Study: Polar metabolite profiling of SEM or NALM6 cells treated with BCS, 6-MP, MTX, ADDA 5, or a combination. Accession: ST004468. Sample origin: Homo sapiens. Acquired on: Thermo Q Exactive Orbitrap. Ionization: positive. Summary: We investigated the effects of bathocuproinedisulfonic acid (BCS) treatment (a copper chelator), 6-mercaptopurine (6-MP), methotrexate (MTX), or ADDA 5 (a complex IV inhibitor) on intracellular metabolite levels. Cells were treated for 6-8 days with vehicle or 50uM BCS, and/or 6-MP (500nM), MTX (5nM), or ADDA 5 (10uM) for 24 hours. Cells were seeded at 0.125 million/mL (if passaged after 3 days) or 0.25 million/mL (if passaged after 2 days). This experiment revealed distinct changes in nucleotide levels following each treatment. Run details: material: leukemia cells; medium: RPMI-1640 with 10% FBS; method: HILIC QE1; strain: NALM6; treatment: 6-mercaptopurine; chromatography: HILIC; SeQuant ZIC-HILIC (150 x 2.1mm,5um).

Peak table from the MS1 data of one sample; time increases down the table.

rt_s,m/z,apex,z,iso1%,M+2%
545,256.092,4.8e5,-,-,-
545,366.083,3.1e5,-,-,-
545,339.069,2.7e5,-,-,-
545,277.150,2.3e5,-,-,-
545,175.071,1.8e5,-,-,-
545,159.157,1.8e5,-,-,-
545,198.060,1.8e5,-,-,-
545,602.155,1.7e5,-,-,-
545,189.087,1.5e5,-,-,-
545,233.065,1.5e5,-,-,-
545,188.103,1.5e5,-,-,-
545,170.044,1.4e5,-,-,-
545,176.082,1.3e5,-,-,-
545,423.124,1.3e5,-,-,-
545,246.060,1.2e5,-,-,-
546,303.082,7.7e5,-,-,-
546,205.081,6.1e5,-,-,-
546,273.119,5.9e5,-,-,-
546,276.118,4.7e5,-,-,-
546,384.093,4.7e5,-,-,-
546,197.092,4.6e5,-,-,-
546,248.123,4.2e5,-,-,-
546,178.050,4.0e5,-,-,-
546,315.058,3.3e5,-,-,-
546,302.086,3.2e5,-,-,-
546,215.102,3.0e5,-,-,-
546,233.084,2.9e5,-,-,-
546,351.102,2.8e5,-,-,-
546,238.092,2.7e5,-,-,-
546,228.050,2.4e5,-,-,-
546,72.044,2.1e5,-,-,-
546,223.092,2.0e5,-,-,-
546,255.008,1.9e5,-,-,-
546,212.043,1.8e5,-,-,-
546,103.039,1.7e5,-,-,-
546,194.117,1.7e5,-,-,-
546,163.050,1.7e5,-,-,-
546,148.054,1.6e5,-,-,-
546,287.087,1.6e5,-,-,-
546,450.018,1.4e5,-,-,-
546,361.086,1.3e5,-,-,-
546,306.129,1.2e5,-,-,-
546,154.061,1.2e5,-,-,-
546,311.108,1.1e5,-,-,-
546,192.067,1.1e5,-,-,-
546,200.183,1.1e5,-,-,-
546,312.126,1.0e5,-,-,-
546,151.086,1.0e5,-,-,-
546,376.134,8.6e4,-,-,-
548,259.092,3.8e5,-,-,-
548,131.118,3.7e5,-,-,-
548,403.118,2.1e5,-,-,-
548,267.083,1.5e5,-,-,-
548,341.098,1.0e5,-,-,-
548,239.148,8.9e4,-,-,-
548,160.097,7.9e4,-,-,-
549,167.068,7.0e5,-,-,-
549,266.086,7.0e5,-,-,-
549,630.070,7.0e5,1,29,-
549,166.061,6.6e5,-,-,-
549,773.151,6.5e5,1,22,-
549,405.009,5.3e5,-,-,-
549,113.107,5.0e5,-,-,-
549,391.134,4.8e5,-,-,-
549,324.092,4.2e5,-,-,-
549,166.127,3.9e5,-,-,-
549,114.091,3.6e5,-,-,-
549,164.055,3.5e5,-,-,-
549,310.112,3.3e5,-,-,-
549,166.056,3.2e5,-,-,-
549,358.097,3.0e5,-,-,-
549,422.035,3.0e5,-,-,-
549,625.114,2.6e5,-,-,-
549,150.055,1.7e5,-,-,-
549,178.122,1.7e5,-,-,-
549,85.028,1.5e5,-,-,-
549,260.052,1.5e5,-,-,-
549,461.206,1.4e5,-,-,-
549,143.045,1.3e5,-,-,-
549,136.112,1.1e5,-,-,-
549,347.108,1.1e5,-,-,-
549,376.086,1.1e5,-,-,-
549,150.127,9.8e4,-,-,-
549,238.082,9.0e4,-,-,-
549,91.724,8.7e4,-,-,-
551,242.065,3.8e5,-,-,-
551,146.044,3.7e5,-,-,-
551,652.051,1.7e5,-,-,-
551,165.066,1.4e5,-,-,-
551,408.113,1.3e5,-,-,-
551,128.070,9.4e4,-,-,-
551,317.097,9.2e4,-,-,-
551,166.046,7.5e4,-,-,-
554,294.081,8.9e5,-,-,-
554,168.065,3.7e5,-,-,-
554,255.064,3.4e5,-,-,-
554,305.097,3.4e5,-,-,-
554,166.013,3.0e5,-,-,-
554,405.113,1.9e5,-,-,-
554,360.113,1.9e5,-,-,-
